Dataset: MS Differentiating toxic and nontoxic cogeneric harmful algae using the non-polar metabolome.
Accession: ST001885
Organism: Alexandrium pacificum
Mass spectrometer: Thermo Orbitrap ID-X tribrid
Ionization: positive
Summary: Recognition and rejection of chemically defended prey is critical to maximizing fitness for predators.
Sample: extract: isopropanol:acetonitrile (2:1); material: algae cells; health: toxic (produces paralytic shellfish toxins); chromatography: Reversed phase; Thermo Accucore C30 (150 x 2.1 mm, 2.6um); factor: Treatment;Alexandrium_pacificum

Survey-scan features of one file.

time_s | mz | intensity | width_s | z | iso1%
150 | 539.486 | 1.4e6 | 24 | - | -
150 | 653.555 | 1.2e6 | 17 | - | -
150 | 715.460 | 1.1e6 | 2 | - | -
150 | 650.572 | 8.5e5 | 12 | - | -
150 | 564.447 | 7.8e5 | 3 | - | -
150 | 600.447 | 7.5e5 | 6 | - | -
150 | 739.592 | 7.4e5 | 10 | - | -
150 | 764.487 | 2.5e6 | 3 | 1 | 43
150 | 580.424 | 1.8e6 | 8 | - | -
150 | 381.373 | 8.9e5 | 4 | - | -
150 | 797.634 | 8.4e5 | 12 | - | -
150 | 664.588 | 8.2e5 | 23 | 1 | 63
150 | 520.421 | 7.5e5 | 2 | - | -
151 | 496.473 | 4.0e6 | 9 | 1 | 33
151 | 582.509 | 3.5e6 | 44 | - | -
151 | 566.514 | 2.9e6 | 13 | 1 | 37
151 | 638.536 | 2.5e6 | 31 | - | -
151 | 435.420 | 2.5e6 | 6 | 1 | 25
151 | 451.415 | 2.0e6 | 11 | - | -
151 | 652.500 | 1.8e6 | 4 | - | -
151 | 404.373 | 1.3e6 | 3 | - | -
151 | 515.392 | 1.2e6 | 3 | - | -
151 | 498.488 | 1.1e6 | 4 | - | -
151 | 648.487 | 1.1e6 | 10 | - | -
151 | 722.593 | 1.0e6 | 28 | - | -
151 | 515.450 | 9.5e5 | 8 | - | -
152 | 568.494 | 4.3e6 | 10 | 1 | 39
152 | 606.440 | 3.2e6 | 9 | 1 | 40
152 | 638.572 | 2.7e6 | 13 | - | -
152 | 668.546 | 2.5e6 | 38 | - | -
152 | 805.566 | 1.7e6 | 6 | - | -
152 | 788.568 | 1.7e6 | 5 | - | -
152 | 786.552 | 1.4e6 | 7 | 1 | 50
152 | 389.341 | 1.0e6 | 10 | - | -
152 | 640.457 | 9.1e5 | 14 | - | -
152 | 624.556 | 3.1e6 | 14 | 1 | 41
152 | 652.551 | 2.1e6 | 26 | - | -
152 | 550.520 | 1.0e6 | 7 | - | -
152 | 638.442 | 9.7e5 | 9 | - | -
153 | 728.510 | 2.8e6 | 3 | 1 | 49
